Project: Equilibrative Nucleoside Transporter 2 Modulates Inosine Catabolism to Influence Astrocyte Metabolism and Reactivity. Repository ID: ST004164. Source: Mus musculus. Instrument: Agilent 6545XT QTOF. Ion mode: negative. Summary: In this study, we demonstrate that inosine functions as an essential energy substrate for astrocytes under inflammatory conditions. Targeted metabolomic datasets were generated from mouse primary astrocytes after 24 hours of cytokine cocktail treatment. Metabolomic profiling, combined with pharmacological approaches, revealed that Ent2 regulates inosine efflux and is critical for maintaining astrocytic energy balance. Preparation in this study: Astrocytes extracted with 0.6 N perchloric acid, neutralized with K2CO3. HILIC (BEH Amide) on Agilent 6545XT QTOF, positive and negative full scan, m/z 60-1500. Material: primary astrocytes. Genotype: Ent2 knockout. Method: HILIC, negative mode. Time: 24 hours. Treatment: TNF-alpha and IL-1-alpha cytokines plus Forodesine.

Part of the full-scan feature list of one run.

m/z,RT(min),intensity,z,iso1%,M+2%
98.9,0.14,2.3e4,-,-,-
100.9,0.14,6.7e3,-,-,-
83.0,0.14,1.3e3,-,-,-
85.0,0.15,4.3e2,-,-,-
99.0,0.69,3.9e2,-,-,-
695.3,0.80,5.5e2,-,-,-
220.9,0.82,6.7e3,-,-,-
222.9,0.82,4.3e3,-,-,-
293.2,0.82,1.6e3,-,-,-
165.0,0.82,1.2e3,-,-,-
91.0,0.82,8.1e2,-,-,-
389.3,0.83,1.3e4,1,14,-
59.0,0.83,8.9e3,-,-,-
374.2,0.83,1.5e3,-,-,-
434.3,0.83,8.9e2,-,-,-
417.3,0.83,7.7e2,-,-,-
265.1,0.84,3.2e3,-,-,-
473.2,0.84,4.4e2,-,-,-
215.9,0.89,6.1e3,-,-,-
217.9,0.89,4.1e3,-,-,-
198.9,0.89,3.0e3,-,-,-
451.9,0.89,2.0e3,-,-,-
449.9,0.89,1.3e3,-,-,-
568.9,0.89,4.9e2,-,-,-
219.9,0.89,4.7e2,-,-,-
200.9,0.89,1.7e3,-,-,-
453.9,0.89,9.3e2,-,-,-
255.2,0.91,3.1e3,-,-,-
322.8,0.91,1.6e3,-,-,-
320.8,0.91,1.3e3,-,-,-
336.8,0.93,7.1e2,-,-,-
217.0,0.96,7.3e2,-,-,-
157.0,0.96,5.9e2,-,-,-
173.0,0.96,4.1e2,-,-,-
119.0,0.97,7.7e2,-,-,-
201.0,0.97,7.3e2,-,-,-
69.0,1.01,5.6e3,-,-,-
215.9,1.22,3.1e3,-,-,-
217.9,1.22,1.9e3,-,-,-
240.9,1.22,5.0e2,-,-,-
456.8,1.22,4.9e2,-,-,-
451.9,1.22,4.8e2,-,-,-
220.9,1.23,2.1e4,-,-,-
222.9,1.23,1.1e4,-,-,-
198.9,1.23,1.4e3,-,-,-
200.9,1.23,7.3e2,-,-,-
85.0,1.23,5.8e4,-,-,-
224.9,1.23,1.5e3,-,-,-
482.7,1.23,3.9e2,-,-,-
98.9,1.24,3.4e6,1,0,-
100.9,1.24,1.0e6,1,0,-
83.0,1.24,2.3e5,-,-,-
236.9,1.24,3.4e3,-,-,-
113.0,1.24,5.4e2,-,-,-
67.0,1.25,1.1e4,-,-,-
114.0,1.25,5.9e3,-,-,-
69.0,1.25,3.7e3,-,-,-
238.9,1.25,2.4e3,-,-,-
201.0,1.25,8.8e2,-,-,-
77.0,1.26,2.9e3,-,-,-
255.2,1.26,2.3e3,-,-,-
249.0,1.26,2.2e3,-,-,-
62.0,1.27,5.5e3,-,-,-
141.0,1.27,1.6e3,-,-,-
59.0,1.27,1.5e3,-,-,-
283.3,1.27,5.7e2,-,-,-
229.0,1.28,8.1e3,-,-,-
344.0,1.28,4.7e3,1,13,-
199.2,1.28,2.4e3,-,-,-
227.2,1.28,6.0e2,-,-,-
75.0,1.28,5.3e4,1,1,3
500.3,1.28,2.7e3,-,-,-
134.0,1.29,9.3e2,-,-,-
316.9,1.31,2.7e3,-,-,-
318.9,1.31,2.3e3,-,-,-
320.9,1.31,4.4e2,-,-,-
222.9,1.36,1.4e3,-,-,-
220.9,1.38,2.5e3,-,-,-
242.2,1.38,4.5e2,-,-,-
171.1,1.42,4.8e2,-,-,-
229.0,1.46,1.1e3,-,-,-
78.9,1.47,1.4e3,-,-,-
80.9,1.48,1.5e3,-,-,-
124.0,1.50,2.9e3,-,-,-
344.0,1.50,9.8e2,-,-,-
261.0,1.50,4.5e2,-,-,-
130.0,1.50,4.3e2,-,-,-
80.0,1.51,8.3e2,-,-,-
208.0,1.51,7.5e2,-,-,-
239.0,1.52,1.9e4,1,6,6
148.0,1.53,4.9e2,-,-,-
201.0,1.59,4.4e2,-,-,-
339.0,1.63,6.4e2,-,-,-
141.0,1.66,1.2e3,-,-,-
134.0,1.68,1.9e3,-,-,-
77.0,1.77,4.0e2,-,-,-
135.0,1.81,1.5e3,-,-,-
119.0,1.81,6.9e2,-,-,-
121.0,1.83,1.2e3,-,-,-
129.0,1.84,4.0e2,-,-,-
